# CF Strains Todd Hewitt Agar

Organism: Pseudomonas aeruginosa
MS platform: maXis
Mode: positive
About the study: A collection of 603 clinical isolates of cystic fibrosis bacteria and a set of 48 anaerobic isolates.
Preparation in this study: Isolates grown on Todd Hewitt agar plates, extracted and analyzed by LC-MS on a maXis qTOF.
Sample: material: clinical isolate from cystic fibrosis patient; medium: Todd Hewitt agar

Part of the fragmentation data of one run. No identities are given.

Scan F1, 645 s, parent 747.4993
MID [8–33 %]:
195.005 / 225.178 / 331.234 / 342.221 / 505.340 / 577.378 / 578.364 / 591.506 / 635.379 / 687.489 / 689.502 / 745.495 / 745.561
HIGH [> 33 %]:
747.503

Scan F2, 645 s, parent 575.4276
MID [8–33 %]:
101.061 / 137.134 / 148.999 / 184.084 / 295.187 / 353.164 / 354.263 / 371.231 / 466.285 / 466.317 / 573.354 / 573.422 / 573.499
HIGH [> 33 %]:
575.428

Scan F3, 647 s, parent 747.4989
MID [8–33 %]:
117.089 / 295.120 / 317.214 / 350.214 / 447.282 / 452.354 / 577.363 / 663.469 / 664.453 / 671.593 / 744.505 / 745.558
HIGH [> 33 %]:
745.490 / 747.499

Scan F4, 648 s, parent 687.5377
MID [8–33 %]:
113.137 / 182.081 / 207.103 / 214.163 / 382.227 / 426.323 / 541.627 / 554.359 / 624.479 / 684.440 / 685.438 / 685.606
HIGH [> 33 %]:
296.186 / 687.537

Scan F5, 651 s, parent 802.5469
MID [8–33 %]:
237.109 / 275.083 / 283.114 / 293.167 / 311.109 / 348.149 / 365.162 / 367.161 / 553.373 / 689.431 / 741.535 / 743.554 / 800.561
HIGH [> 33 %]:
802.544

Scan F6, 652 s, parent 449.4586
MID [8–33 %]:
90.994 / 121.131 / 129.027 / 177.131 / 193.162 / 229.174 / 293.230 / 304.156 / 336.316 / 337.306 / 447.399 / 447.475
HIGH [> 33 %]:
149.056 / 449.457

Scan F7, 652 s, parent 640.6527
MID [8–33 %]:
110.053 / 138.084 / 156.100 / 239.894 / 284.237 / 297.252 / 314.266 / 426.417 / 463.399 / 525.441 / 637.593
HIGH [> 33 %]:
184.103 / 293.235 / 296.248

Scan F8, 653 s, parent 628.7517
MID [8–33 %]:
169.119 / 195.147 / 223.158 / 240.161 / 241.175 / 242.178 / 251.237 / 295.245 / 297.260 / 313.265 / 521.529 / 625.677
HIGH [> 33 %]:
221.141 / 239.159

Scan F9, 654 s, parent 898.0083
MID [8–33 %]:
223.248 / 275.949 / 288.325 / 314.363 / 460.430 / 462.441 / 486.572 / 517.527 / 705.846 / 733.794 / 815.318 / 842.930
HIGH [> 33 %]:
406.359 / 898.000

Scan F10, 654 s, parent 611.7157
MID [8–33 %]:
152.173 / 169.123 / 195.150 / 222.142 / 241.179 / 295.247 / 469.562 / 609.767
HIGH [> 33 %]:
177.165 / 193.201 / 221.142 / 223.156 / 239.160 / 337.382

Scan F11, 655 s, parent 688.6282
LOW [≤ 8 %]:
203.139 / 266.163 / 297.251 / 531.462 / 603.579 / 633.560 / 686.968
MID [8–33 %]:
464.316 / 576.477 / 628.611 / 685.582 / 686.593 / 686.672
HIGH [> 33 %]:
688.628

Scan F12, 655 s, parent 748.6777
MID [8–33 %]:
86.117 / 206.183 / 215.213 / 371.280 / 379.828 / 514.097 / 615.648 / 746.200 / 746.698
HIGH [> 33 %]:
157.157 / 235.216 / 744.704 / 745.704 / 748.680

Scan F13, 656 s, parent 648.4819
MID [8–33 %]:
188.109 / 190.121 / 226.121 / 287.149 / 309.206 / 360.215 / 379.230 / 407.226
HIGH [> 33 %]:
177.089 / 286.144 / 304.154 / 378.225 / 406.223 / 648.483

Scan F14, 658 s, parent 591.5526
MID [8–33 %]:
127.064 / 132.134 / 221.088 / 233.228 / 340.277 / 367.256 / 435.409 / 451.411 / 461.384 / 479.407 / 587.685 / 588.676 / 589.565
HIGH [> 33 %]:
591.551

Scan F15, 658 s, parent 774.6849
MID [8–33 %]:
250.199 / 273.248 / 303.184 / 346.419 / 479.402 / 503.483 / 633.597 / 664.543 / 714.475 / 716.675 / 717.683 / 771.678
HIGH [> 33 %]:
772.662 / 774.685

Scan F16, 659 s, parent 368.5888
HIGH [> 33 %]:
91.017 / 96.133 / 160.112 / 179.195 / 186.063 / 213.200 / 241.216 / 258.084 / 279.255 / 329.271 / 335.241 / 341.958

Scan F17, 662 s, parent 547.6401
MID [8–33 %]:
91.017 / 222.218 / 247.310 / 260.303 / 268.288 / 273.306 / 359.364 / 435.468 / 437.476 / 481.724 / 545.608 / 545.663 / 545.731
HIGH [> 33 %]:
547.640

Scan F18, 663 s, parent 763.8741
MID [8–33 %]:
85.103 / 184.158 / 219.226 / 267.783 / 304.316 / 313.340 / 460.518 / 533.592 / 589.669 / 686.758 / 704.829 / 760.883
HIGH [> 33 %]:
761.853 / 763.871

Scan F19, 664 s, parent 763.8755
MID [8–33 %]:
184.153 / 186.212 / 211.211 / 262.261 / 341.368 / 373.378 / 611.662 / 651.694 / 686.847 / 702.832 / 760.850 / 760.871
HIGH [> 33 %]:
761.863 / 763.875

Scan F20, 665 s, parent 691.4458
MID [8–33 %]:
184.980 / 228.252 / 282.174 / 301.195 / 431.278 / 477.526 / 576.610 / 687.797 / 688.901
HIGH [> 33 %]:
355.231 / 418.449 / 688.784 / 689.797 / 691.446

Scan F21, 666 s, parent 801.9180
MID [8–33 %]:
101.108 / 131.155 / 163.151 / 254.218 / 379.445 / 380.410 / 380.923 / 437.461 / 449.495 / 722.902 / 733.806 / 741.872 / 742.869
HIGH [> 33 %]:
801.920

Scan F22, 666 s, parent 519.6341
LOW [≤ 8 %]:
287.277
MID [8–33 %]:
117.139 / 149.088 / 183.177 / 199.250 / 227.190 / 235.232 / 237.250 / 260.274 / 356.721 / 447.482 / 516.583 / 517.607
HIGH [> 33 %]:
519.633

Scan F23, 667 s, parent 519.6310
MID [8–33 %]:
129.124 / 143.144 / 166.133 / 168.076 / 237.248 / 314.020 / 436.516 / 477.562 / 516.583 / 517.532 / 517.606 / 517.658 / 517.693
HIGH [> 33 %]:
519.632

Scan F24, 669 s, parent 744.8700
LOW [≤ 8 %]:
102.112 / 234.249 / 251.207 / 295.210 / 321.351 / 393.404 / 432.467 / 616.768 / 632.699 / 636.683 / 684.826 / 685.818
MID [8–33 %]:
742.847
HIGH [> 33 %]:
744.870

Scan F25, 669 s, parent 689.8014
MID [8–33 %]:
100.127 / 117.149 / 294.309 / 299.193 / 300.197 / 315.334 / 355.221 / 419.444 / 426.510 / 577.624 / 686.750 / 687.786
HIGH [> 33 %]:
418.439 / 689.803

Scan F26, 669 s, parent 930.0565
MID [8–33 %]:
117.139 / 133.162 / 146.973 / 233.282 / 255.275 / 315.304 / 821.412 / 848.015 / 870.009 / 871.022 / 872.008 / 877.491 / 928.016
HIGH [> 33 %]:
930.058

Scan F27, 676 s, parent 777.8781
MID [8–33 %]:
101.138 / 177.202 / 186.211 / 273.811 / 293.328 / 293.847 / 731.858
HIGH [> 33 %]:
157.190 / 206.231 / 287.309 / 504.518 / 774.855 / 775.869 / 777.873

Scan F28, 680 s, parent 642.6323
MID [8–33 %]:
85.084 / 137.093 / 165.091 / 183.105 / 193.091 / 214.125 / 229.118 / 231.139 / 391.370 / 535.439 / 640.547 / 641.049
HIGH [> 33 %]:
211.106 / 213.122

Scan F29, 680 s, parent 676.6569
MID [8–33 %]:
271.954 / 309.267 / 360.270 / 370.409 / 372.380 / 480.468 / 482.490 / 592.618 / 614.607 / 615.615 / 617.638
HIGH [> 33 %]:
616.624 / 674.638 / 676.659

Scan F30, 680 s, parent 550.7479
MID [8–33 %]:
135.033 / 161.051 / 168.118 / 221.208 / 293.162 / 315.056 / 318.982 / 509.939 / 530.466 / 534.591 / 547.436 / 548.494 / 548.619
HIGH [> 33 %]:
550.749

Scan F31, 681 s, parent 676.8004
MID [8–33 %]:
132.159 / 195.156 / 273.305 / 280.235 / 342.423 / 479.524 / 562.621 / 614.749 / 615.722 / 617.767 / 673.760
HIGH [> 33 %]:
616.754 / 674.782 / 676.799

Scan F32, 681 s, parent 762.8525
MID [8–33 %]:
115.123 / 200.211 / 235.258 / 237.263 / 293.367 / 302.319 / 436.464 / 467.994 / 647.659 / 754.575 / 759.826
HIGH [> 33 %]:
233.274 / 759.883 / 760.844

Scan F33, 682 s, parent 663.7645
LOW [≤ 8 %]:
181.164 / 503.126 / 607.612
MID [8–33 %]:
225.175 / 297.335 / 510.782 / 549.580 / 550.585 / 601.717 / 603.718 / 660.793 / 661.820
HIGH [> 33 %]:
661.751 / 663.768

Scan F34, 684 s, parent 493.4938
MID [8–33 %]:
123.117 / 133.113 / 205.195 / 222.162 / 232.824 / 269.193 / 313.386 / 357.224 / 381.387 / 382.346 / 431.403 / 460.426
HIGH [> 33 %]:
381.344 / 493.493

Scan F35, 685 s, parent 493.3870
LOW [≤ 8 %]:
132.992 / 148.038 / 223.127 / 259.854 / 291.280 / 318.991 / 380.943 / 383.272 / 475.271
MID [8–33 %]:
269.137 / 270.138 / 382.262
HIGH [> 33 %]:
381.262 / 493.386

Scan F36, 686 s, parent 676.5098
MID [8–33 %]:
247.197 / 291.195 / 374.299 / 380.314 / 503.369 / 504.357 / 508.931 / 564.388 / 614.479 / 616.497 / 617.505 / 673.460 / 674.473
HIGH [> 33 %]:
676.514

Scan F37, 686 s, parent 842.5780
MID [8–33 %]:
117.091 / 215.159 / 346.168 / 347.175 / 364.176 / 365.175 / 379.265 / 647.451 / 783.580 / 784.547 / 839.607
HIGH [> 33 %]:
308.152 / 840.613 / 842.578

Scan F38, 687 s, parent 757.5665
LOW [≤ 8 %]:
219.116 / 235.135 / 282.132 / 308.146 / 429.283 / 616.498 / 646.458 / 647.445 / 753.577
MID [8–33 %]:
87.043 / 281.140 / 475.236 / 754.582
HIGH [> 33 %]:
757.564

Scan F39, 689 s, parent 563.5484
LOW [≤ 8 %]:
227.005 / 237.191 / 281.349 / 282.343 / 449.384 / 452.403 / 560.530
MID [8–33 %]:
135.030 / 310.377 / 451.394 / 515.427 / 560.642 / 561.442
HIGH [> 33 %]:
563.548

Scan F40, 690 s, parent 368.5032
HIGH [> 33 %]:
109.124 / 135.030 / 164.898 / 175.105 / 232.192 / 238.153 / 256.765 / 271.245 / 291.800 / 319.119 / 324.394 / 325.401 / 350.406 / 366.724

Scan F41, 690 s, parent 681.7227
HIGH [> 33 %]:
191.180 / 262.165 / 264.179 / 265.185 / 280.177 / 282.194 / 615.628 / 616.626 / 678.558 / 678.670 / 679.568 / 679.628 / 679.672 / 681.723

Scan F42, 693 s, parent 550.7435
MID [8–33 %]:
135.040 / 177.150 / 281.334 / 287.049 / 312.088 / 315.871 / 350.294 / 383.781 / 385.267 / 426.719 / 530.479 / 535.624 / 548.553
HIGH [> 33 %]:
550.746

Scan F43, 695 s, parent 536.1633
MID [8–33 %]:
149.048 / 153.062 / 167.056 / 221.085 / 223.065 / 252.734 / 281.050 / 282.052 / 299.303 / 326.958 / 344.976 / 359.021 / 360.029
HIGH [> 33 %]:
299.060

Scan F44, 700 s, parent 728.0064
MID [8–33 %]:
117.093 / 185.134 / 214.153 / 286.187 / 453.380 / 554.404 / 555.407 / 662.459 / 668.537 / 685.431 / 725.513
HIGH [> 33 %]:
666.528 / 667.532 / 728.017

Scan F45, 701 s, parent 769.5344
MID [8–33 %]:
133.089 / 145.054 / 165.110 / 295.212 / 422.256 / 477.317 / 478.321 / 654.492 / 666.529 / 765.480 / 766.539 / 767.472 / 767.546
HIGH [> 33 %]:
421.256

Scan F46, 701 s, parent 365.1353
HIGH [> 33 %]:
78.033 / 90.976 / 111.049 / 130.158 / 157.868 / 158.964 / 177.133 / 202.214 / 223.092 / 275.061 / 324.326 / 331.148 / 363.145 / 365.139

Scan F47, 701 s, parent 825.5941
MID [8–33 %]:
194.114 / 205.247 / 311.791 / 344.223 / 346.219 / 389.208 / 389.246 / 390.207 / 407.218 / 477.316 / 822.588
HIGH [> 33 %]:
345.215 / 388.243 / 825.593

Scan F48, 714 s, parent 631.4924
MID [8–33 %]:
81.072 / 130.155 / 181.096 / 389.740 / 418.252 / 446.259 / 475.319 / 476.307 / 588.440
HIGH [> 33 %]:
474.308 / 530.373 / 531.377 / 586.437 / 587.437

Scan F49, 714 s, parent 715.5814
MID [8–33 %]:
95.089 / 109.105 / 131.164 / 161.134 / 184.089 / 214.138 / 225.089 / 229.234 / 474.309 / 531.379 / 586.433 / 713.667
HIGH [> 33 %]:
130.158 / 530.371

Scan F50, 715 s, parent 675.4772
MID [8–33 %]:
103.929 / 163.111 / 175.127 / 177.086 / 177.159 / 265.180 / 517.440 / 563.346 / 564.347 / 564.404 / 586.421 / 592.481 / 672.492
HIGH [> 33 %]:
675.478

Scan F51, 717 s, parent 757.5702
LOW [≤ 8 %]:
87.051 / 186.124 / 223.064 / 355.065 / 394.766 / 544.392 / 573.415 / 625.631 / 628.388 / 645.447 / 691.486
MID [8–33 %]:
297.075 / 429.087
HIGH [> 33 %]:
757.571

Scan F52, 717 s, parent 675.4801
MID [8–33 %]:
175.139 / 177.090 / 189.108 / 195.067 / 309.211 / 350.229 / 563.354 / 564.358 / 592.484 / 614.475 / 629.101 / 672.520 / 673.564
HIGH [> 33 %]:
675.483

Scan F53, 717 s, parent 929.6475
LOW [≤ 8 %]:
186.120 / 331.206 / 378.162 / 848.651 / 863.572
MID [8–33 %]:
117.090 / 175.137 / 234.177 / 291.210 / 849.643 / 869.634 / 870.632 / 927.622
HIGH [> 33 %]:
929.642

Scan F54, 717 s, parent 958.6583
MID [8–33 %]:
157.100 / 175.133 / 258.158 / 322.087 / 388.174 / 643.548 / 661.463 / 765.485 / 874.112 / 904.158 / 929.511 / 955.792 / 956.648
HIGH [> 33 %]:
958.662

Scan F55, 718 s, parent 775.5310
MID [8–33 %]:
177.115 / 200.953 / 265.071 / 432.240 / 447.320 / 663.410 / 664.403 / 665.426 / 735.582 / 771.474 / 772.581 / 773.526 / 773.608
HIGH [> 33 %]:
775.528

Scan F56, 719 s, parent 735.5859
MID [8–33 %]:
251.143 / 363.263 / 678.475
HIGH [> 33 %]:
279.135 / 288.198 / 391.259 / 392.265 / 409.270 / 410.270 / 521.393 / 522.395 / 623.461 / 677.473 / 735.582

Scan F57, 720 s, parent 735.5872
MID [8–33 %]:
233.134 / 288.195 / 392.268 / 522.393 / 575.428 / 578.458 / 623.461 / 651.532 / 677.469 / 733.544 / 735.582
HIGH [> 33 %]:
391.259 / 409.268 / 521.395

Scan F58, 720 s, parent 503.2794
MID [8–33 %]:
107.967 / 129.087 / 135.002 / 303.019 / 305.175 / 336.993 / 337.293 / 371.167 / 457.278 / 458.279 / 501.341 / 501.484
HIGH [> 33 %]:
501.374 / 503.279

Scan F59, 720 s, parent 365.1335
HIGH [> 33 %]:
119.128 / 162.997 / 254.161 / 300.274 / 305.154 / 305.199 / 349.322 / 359.757 / 362.345 / 363.197 / 363.280 / 363.306

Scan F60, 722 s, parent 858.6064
MID [8–33 %]:
86.097 / 133.084 / 186.126 / 243.286 / 280.724 / 348.151 / 366.154 / 387.301 / 742.250
HIGH [> 33 %]:
293.170 / 309.097 / 311.110 / 854.608 / 858.607

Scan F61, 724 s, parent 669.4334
MID [8–33 %]:
195.133 / 200.119 / 215.151 / 233.166 / 261.173 / 288.195 / 311.291 / 332.928 / 510.552 / 613.440 / 666.602 / 667.564 / 667.824
HIGH [> 33 %]:
669.440

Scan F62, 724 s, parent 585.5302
MID [8–33 %]:
111.088 / 127.147 / 151.112 / 176.065 / 216.919 / 219.176 / 283.176 / 284.260 / 336.339 / 473.916 / 551.340 / 583.775 / 583.890
HIGH [> 33 %]:
585.525

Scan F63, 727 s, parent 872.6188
LOW [≤ 8 %]:
274.147 / 293.192 / 305.188 / 325.158 / 341.158 / 360.138 / 378.158 / 388.247 / 420.198 / 532.322 / 579.838 / 644.439
MID [8–33 %]:
870.602
HIGH [> 33 %]:
872.618

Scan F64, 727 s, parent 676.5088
MID [8–33 %]:
99.116 / 133.083 / 156.176 / 212.092 / 226.950 / 238.178 / 297.274 / 310.308 / 403.198 / 432.236 / 594.511 / 674.493 / 674.558
HIGH [> 33 %]:
676.507

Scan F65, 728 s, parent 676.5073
MID [8–33 %]:
370.251 / 407.056 / 504.372 / 592.469 / 595.509 / 616.549 / 617.407 / 617.510
HIGH [> 33 %]:
352.249 / 482.390 / 616.491 / 673.528 / 674.495 / 676.507

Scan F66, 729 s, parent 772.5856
MID [8–33 %]:
89.062 / 193.089 / 221.084 / 233.176 / 249.075 / 268.094 / 339.143 / 341.160 / 738.472
HIGH [> 33 %]:
265.069 / 267.084 / 285.096 / 663.402 / 770.556

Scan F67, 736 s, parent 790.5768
LOW [≤ 8 %]:
351.225 / 369.226 / 377.179 / 506.310 / 531.229 / 549.321
MID [8–33 %]:
130.163 / 348.184 / 349.177 / 408.206 / 678.450 / 729.523 / 787.569
HIGH [> 33 %]:
790.578

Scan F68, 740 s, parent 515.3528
MID [8–33 %]:
151.874 / 153.897 / 228.234 / 280.138 / 329.067 / 364.179 / 469.309 / 470.319 / 477.270 / 480.411 / 513.339 / 513.382 / 513.420
HIGH [> 33 %]:
515.355

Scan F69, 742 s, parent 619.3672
MID [8–33 %]:
203.068 / 233.195 / 269.950 / 308.113 / 312.009 / 313.194 / 333.034 / 438.288 / 564.131 / 583.377 / 616.578 / 617.398 / 617.473
HIGH [> 33 %]:
619.363

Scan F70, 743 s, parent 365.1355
HIGH [> 33 %]:
95.087 / 107.083 / 183.187 / 184.165 / 194.071 / 203.142 / 245.309 / 257.146 / 309.171

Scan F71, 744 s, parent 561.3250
MID [8–33 %]:
95.089 / 135.008 / 195.100 / 216.920 / 288.153 / 405.054 / 457.268 / 515.322 / 517.329 / 545.060 / 559.462 / 559.519
HIGH [> 33 %]:
559.378 / 561.324

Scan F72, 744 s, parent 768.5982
MID [8–33 %]:
219.069 / 265.068 / 314.208 / 324.219
HIGH [> 33 %]:
322.128 / 350.203 / 368.208 / 391.279 / 424.276 / 425.272 / 452.334 / 480.327 / 554.406 / 765.529

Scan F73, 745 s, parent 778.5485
MID [8–33 %]:
166.172 / 260.164 / 285.121 / 286.219 / 341.161 / 641.200 / 774.563 / 776.639
HIGH [> 33 %]:
267.082 / 316.121 / 336.138 / 775.531 / 776.541 / 778.550

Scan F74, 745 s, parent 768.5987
HIGH [> 33 %]:
305.196 / 322.129 / 334.198 / 340.147 / 341.136 / 396.204 / 397.204 / 508.324 / 554.403 / 555.401 / 582.413 / 610.464 / 765.538 / 768.598

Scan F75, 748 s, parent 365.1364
HIGH [> 33 %]:
90.976 / 119.091 / 184.976 / 213.015 / 228.099 / 230.118 / 233.207 / 238.848 / 287.870 / 312.333 / 336.155 / 363.160 / 363.190 / 363.399

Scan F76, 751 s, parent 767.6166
HIGH [> 33 %]:
186.126 / 250.140 / 278.139 / 304.124 / 322.129 / 323.138 / 334.193 / 335.223 / 350.196 / 378.189 / 408.263 / 424.263 / 629.969 / 706.502

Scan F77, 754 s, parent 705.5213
MID [8–33 %]:
235.169 / 261.170 / 277.184 / 296.196 / 319.214 / 325.206 / 390.259 / 519.319 / 533.361 / 643.488 / 702.431 / 703.591
HIGH [> 33 %]:
703.508 / 705.522

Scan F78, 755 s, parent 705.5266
MID [8–33 %]:
132.100 / 166.095 / 209.119 / 216.920 / 241.065 / 323.184 / 591.381 / 593.404 / 645.380 / 646.516 / 702.439 / 702.502
HIGH [> 33 %]:
703.515 / 705.525

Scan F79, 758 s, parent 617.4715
MID [8–33 %]:
90.978 / 594.897
HIGH [> 33 %]:
135.005 / 158.961 / 178.012 / 219.174 / 226.946 / 227.126 / 505.346 / 556.445 / 594.403 / 615.449 / 615.482 / 617.474

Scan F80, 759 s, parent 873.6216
MID [8–33 %]:
175.130 / 188.108 / 283.779 / 284.084 / 287.092 / 323.113 / 329.250 / 340.113 / 423.065 / 458.270 / 816.596
HIGH [> 33 %]:
870.596 / 871.601 / 873.632

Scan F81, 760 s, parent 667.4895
MID [8–33 %]:
216.920 / 245.100 / 252.152 / 343.210
HIGH [> 33 %]:
185.121 / 239.052 / 241.070 / 257.064 / 261.207 / 315.142 / 425.253 / 664.927 / 665.569 / 667.489

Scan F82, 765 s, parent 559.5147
MID [8–33 %]:
162.052 / 216.971 / 219.093 / 263.239 / 267.212 / 274.926 / 281.194 / 312.292 / 359.212 / 441.304 / 469.659 / 515.324 / 557.440
HIGH [> 33 %]:
559.513

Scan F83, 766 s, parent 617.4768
MID [8–33 %]:
133.089 / 148.074 / 149.051 / 242.222 / 301.061 / 358.064 / 359.065 / 360.066 / 394.965 / 422.988 / 615.458
HIGH [> 33 %]:
357.073 / 615.144 / 617.474

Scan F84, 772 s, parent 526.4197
MID [8–33 %]:
125.946 / 169.897 / 196.211 / 242.962 / 268.299 / 274.034 / 289.195 / 290.198 / 326.305 / 381.328 / 447.279 / 523.587 / 526.427
HIGH [> 33 %]:
288.194

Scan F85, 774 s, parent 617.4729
MID [8–33 %]:
149.091 / 157.119 / 178.116 / 404.985 / 505.286 / 505.350 / 508.362 / 557.507 / 574.371 / 603.683 / 615.118 / 615.451 / 615.573
HIGH [> 33 %]:
617.471

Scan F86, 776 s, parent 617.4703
MID [8–33 %]:
87.043 / 111.118 / 181.155 / 189.061 / 242.954 / 252.070 / 263.170 / 299.186 / 301.068 / 473.718 / 487.016 / 573.480 / 615.443
HIGH [> 33 %]:
617.474

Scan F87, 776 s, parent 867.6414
MID [8–33 %]:
101.101 / 148.933 / 231.198 / 288.254 / 316.159 / 346.229 / 389.294 / 431.282 / 486.367 / 538.389 / 624.113 / 864.753 / 865.606
HIGH [> 33 %]:
867.641

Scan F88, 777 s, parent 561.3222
MID [8–33 %]:
89.058 / 120.986 / 152.146 / 177.074 / 226.950 / 279.276 / 462.989 / 515.322 / 516.306 / 526.341 / 557.422 / 559.383 / 559.509
HIGH [> 33 %]:
561.324

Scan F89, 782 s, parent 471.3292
MID [8–33 %]:
105.071 / 116.056 / 118.048 / 130.163 / 135.001 / 172.121 / 217.985 / 267.130 / 283.265 / 318.899 / 320.106 / 411.122 / 468.216
HIGH [> 33 %]:
471.329

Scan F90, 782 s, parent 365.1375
HIGH [> 33 %]:
137.090 / 163.053 / 179.065 / 184.168 / 226.947 / 227.028 / 240.134 / 258.164 / 324.328 / 325.367 / 346.264 / 347.167 / 359.185 / 365.140

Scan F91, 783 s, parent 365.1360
HIGH [> 33 %]:
90.980 / 108.904 / 124.909 / 161.036 / 183.184 / 193.078 / 211.110 / 216.873 / 235.133 / 263.242 / 279.087 / 353.406 / 362.145 / 362.833
